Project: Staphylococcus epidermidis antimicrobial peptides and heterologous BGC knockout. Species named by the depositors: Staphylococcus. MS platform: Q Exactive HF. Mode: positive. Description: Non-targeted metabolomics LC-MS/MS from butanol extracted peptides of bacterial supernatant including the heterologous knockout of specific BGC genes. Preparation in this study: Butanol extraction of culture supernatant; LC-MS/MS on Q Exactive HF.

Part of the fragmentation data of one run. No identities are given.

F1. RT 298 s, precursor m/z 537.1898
# M/Z	Int. [%]
411.0853	100.0
218.1015	19.8
218.1282	11.4
303.3220	7.4
282.2792	7.1
281.8850	5.0
119.0870	4.8

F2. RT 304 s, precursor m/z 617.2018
# M/Z	Int. [%]
617.1992	100.0
360.1594	35.7
361.1661	21.7
216.9364	12.4
216.9105	6.5
303.3221	6.1
515.1292	6.0
413.1854	6.0
332.1294	5.3
340.8302	3.2
362.1669	3.0
89.0601	2.9
315.2869	2.8
77.9109	2.4

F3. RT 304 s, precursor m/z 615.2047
# M/Z	Int. [%]
615.1985	100.0
360.1598	50.0
361.1676	21.3
513.1320	7.8
332.1287	6.8
303.3210	5.8
358.1455	4.7
487.3235	4.5
330.1114	4.4
359.1529	4.2
253.1112	4.1
413.1880	3.9
74.0971	2.9
363.1485	2.3
277.1203	1.8

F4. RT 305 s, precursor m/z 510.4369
# M/Z	Int. [%]
74.0971	100.0
57.0707	10.3
303.3193	10.2
325.3291	7.4
297.2964	4.1
102.9240	3.6
65.0629	3.3

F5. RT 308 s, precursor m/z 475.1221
# M/Z	Int. [%]
206.0634	100.0
341.0276	34.2
475.1221	29.7
190.0692	9.8
214.0685	9.2
262.0465	5.9
329.0260	4.7
241.0788	4.6
230.0873	3.4
231.0951	3.3
305.0503	3.1

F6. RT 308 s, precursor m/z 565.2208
# M/Z	Int. [%]
439.1167	100.0
411.0846	50.1
219.0585	16.0
565.2179	15.3
219.0819	7.8
89.0607	4.7
275.0950	4.4
135.0617	4.3
224.1940	4.3
128.1730	3.8
71.0622	3.8

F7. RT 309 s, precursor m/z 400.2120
# M/Z	Int. [%]
369.1936	100.0
313.1306	60.9
400.2102	53.5
285.0996	44.6
340.1538	30.7
311.2939	25.7
326.1400	18.2
368.1847	18.2
303.3281	10.8
385.1883	8.9
298.1077	8.0
370.2038	6.2
356.1506	5.7
271.0824	4.6
136.0616	4.4
60.0450	4.4
382.4014	4.3
136.9184	4.0
146.0940	3.6
129.9042	3.6
238.9943	3.5
73.9177	3.5
188.1035	3.4
67.0552	3.2

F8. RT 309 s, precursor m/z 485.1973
# M/Z	Int. [%]
485.1970	100.0
202.1228	68.0
365.1184	38.2
188.1070	25.2
231.1618	23.7
309.0545	11.3
218.0576	10.4
57.0705	9.7
441.3238	5.4
383.1288	5.1
295.0404	5.0
281.0234	4.6
321.0562	4.5
335.0713	4.4
202.1576	4.3
53.9097	4.0
441.8399	4.0
293.0266	4.0
230.1544	3.9
336.0794	2.9
216.1381	2.6
303.3139	2.6
353.1220	2.5
253.1721	2.4
322.0612	2.4
201.1137	2.4
238.1613	2.3
211.1213	2.3

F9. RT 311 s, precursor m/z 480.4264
# M/Z	Int. [%]
74.0970	100.0
219.0644	22.9
57.0706	13.3
437.8535	11.7
352.1292	6.9
303.3226	6.4
158.1996	5.9
200.9398	5.8

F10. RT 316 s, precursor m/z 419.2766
# M/Z	Int. [%]
419.2753	100.0
243.0025	17.8
303.3362	9.5
140.8419	7.2
203.9233	7.0
282.2660	6.6
308.7491	6.4
86.0504	6.4
63.0404	5.5

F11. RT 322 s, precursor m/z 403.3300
# M/Z	Int. [%]
403.3291	100.0
251.1070	39.6
303.3235	19.7
136.0618	6.1

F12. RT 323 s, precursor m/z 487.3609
# M/Z	Int. [%]
487.3646	100.0
202.1225	10.3
367.1153	4.7
188.1074	4.2
231.1619	3.8
303.3221	2.2
445.2767	1.8
311.0545	1.6
57.0707	1.6
121.8359	1.3
385.1303	1.2
120.8415	1.1
54.9471	1.1
291.7396	1.0
53.9306	0.9

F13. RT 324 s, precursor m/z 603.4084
# M/Z	Int. [%]
603.4077	100.0
303.3289	10.3
561.3609	7.9
74.0971	4.6
67.0437	4.3
253.2624	4.1
142.1837	3.6
182.8266	3.6
502.2235	3.5
95.0859	3.2
161.8448	3.1
105.0991	3.0
66.9053	2.8
67.0476	2.8

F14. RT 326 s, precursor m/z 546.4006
# M/Z	Int. [%]
74.0972	100.0
214.0702	50.7
504.3136	48.1

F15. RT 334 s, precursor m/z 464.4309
# M/Z	Int. [%]
74.0970	100.0
217.2388	19.7
217.2639	14.7
57.0707	12.7
303.3244	11.6
418.3118	10.4
399.0201	6.0
82.0301	5.9
140.8734	5.8
182.8358	5.3
169.8636	5.2
53.0037	5.1

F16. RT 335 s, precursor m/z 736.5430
# M/Z	Int. [%]
74.0970	100.0
57.0706	11.1
495.2672	10.2
439.2036	4.8
551.3278	3.8
383.1402	3.2

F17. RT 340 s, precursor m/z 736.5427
# M/Z	Int. [%]
74.0970	100.0
57.0706	12.3
495.2658	10.2
439.2034	6.7
551.3285	5.3
383.1404	4.4
607.3912	4.0

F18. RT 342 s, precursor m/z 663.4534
# M/Z	Int. [%]
495.2661	100.0
439.2032	64.6
383.1406	49.3
327.0781	37.1
551.3285	33.8
57.0706	24.5
607.3923	7.4
55.0281	3.9
251.0482	3.4

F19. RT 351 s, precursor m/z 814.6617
# M/Z	Int. [%]
74.0970	100.0
57.0706	18.6
303.3239	10.1
621.1957	5.9
159.1350	4.8
118.0658	4.5
652.4702	4.3
463.3288	4.3
92.1133	4.1

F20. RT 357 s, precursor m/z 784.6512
# M/Z	Int. [%]
74.0970	100.0
57.0707	13.3
59.0500	10.6
303.3149	9.8
303.3491	5.6
99.9417	4.6
63.9923	4.1

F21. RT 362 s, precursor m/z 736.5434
# M/Z	Int. [%]
74.0971	100.0
495.2662	13.6
57.0706	13.0
551.3289	9.9
383.1420	5.6
439.2024	5.6
607.3893	5.2

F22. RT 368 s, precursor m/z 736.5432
# M/Z	Int. [%]
74.0970	100.0
57.0706	13.0
495.2674	11.3
439.2042	6.8
551.3303	6.2
383.1379	4.5
607.3905	3.5

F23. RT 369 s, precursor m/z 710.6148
# M/Z	Int. [%]
74.0971	100.0
57.0706	16.2
219.0392	13.6
303.3131	5.4
167.8358	4.4
259.7870	4.3
270.7921	4.1

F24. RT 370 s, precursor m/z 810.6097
# M/Z	Int. [%]
74.0970	100.0
219.0444	23.1
57.0707	13.0
59.0499	12.8
303.3441	7.0
390.7881	5.8
121.0222	5.7
111.8976	5.6
122.9074	5.5
494.6968	5.5
94.0473	5.3

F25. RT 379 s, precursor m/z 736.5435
# M/Z	Int. [%]
74.0970	100.0
57.0706	14.8
495.2657	10.5
439.2027	7.4
303.3277	4.4
383.1404	4.4
551.3297	4.1

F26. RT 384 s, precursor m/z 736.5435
# M/Z	Int. [%]
74.0970	100.0
57.0706	13.0
495.2661	10.2
439.2030	6.5
551.3297	5.9
383.1412	4.5
607.3881	3.8

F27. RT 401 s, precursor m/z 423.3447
# M/Z	Int. [%]
423.3446	100.0
291.1943	5.2
316.3156	4.9
186.1767	4.8

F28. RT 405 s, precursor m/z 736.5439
# M/Z	Int. [%]
74.0971	100.0
57.0706	14.7
495.2666	13.3
439.2033	9.9
383.1395	7.2
551.3287	5.3
607.3919	4.7

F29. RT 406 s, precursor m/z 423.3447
# M/Z	Int. [%]
423.3448	100.0
218.0756	20.2
303.3191	6.6
54.9300	4.2

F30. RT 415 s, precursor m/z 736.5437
# M/Z	Int. [%]
74.0970	100.0
57.0706	12.0
495.2653	10.9
551.3270	8.0
439.2029	7.9
383.1414	4.7
303.3242	3.9
607.3920	3.4

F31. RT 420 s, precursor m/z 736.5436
# M/Z	Int. [%]
74.0970	100.0
57.0705	13.4
495.2653	12.7
551.3317	7.6
439.2035	7.1
383.1399	4.9
607.3893	3.5
303.3384	3.0

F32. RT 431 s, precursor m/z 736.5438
# M/Z	Int. [%]
74.0970	100.0
57.0705	12.7
495.2655	10.4
551.3295	6.6
439.2035	5.9
383.1396	3.8
607.3904	3.5

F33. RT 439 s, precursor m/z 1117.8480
# M/Z	Int. [%]
1117.8463	100.0
303.3082	16.0
303.3523	10.3
985.7798	6.6
498.1058	6.1
250.8296	6.0
481.4882	5.9
348.2063	5.7
318.9457	5.4
411.1828	5.3
168.1116	5.2

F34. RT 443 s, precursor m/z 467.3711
# M/Z	Int. [%]
467.3704	100.0
303.3184	14.9
71.0860	9.5
65.0281	5.5
146.0757	5.1
153.9664	5.0

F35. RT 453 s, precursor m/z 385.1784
# M/Z	Int. [%]
385.1779	100.0
174.0757	24.0
73.0290	13.6
317.1343	8.2
303.3123	6.2
303.3515	5.0
116.0316	3.0
170.1532	2.8
90.9264	2.7

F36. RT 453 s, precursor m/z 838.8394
# M/Z	Int. [%]
226.9514	100.0
158.9641	55.0
90.9771	49.5
362.9260	15.6
294.9385	5.9
430.9139	4.1

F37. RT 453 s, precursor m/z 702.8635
# M/Z	Int. [%]
226.9514	100.0
90.9771	72.5
158.9640	61.4
216.8266	4.2
362.9252	4.0

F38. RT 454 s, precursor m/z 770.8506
# M/Z	Int. [%]
226.9514	100.0
158.9642	45.1
90.9771	42.3
362.9258	9.4
218.0300	4.8
770.8439	4.7
218.0044	3.2
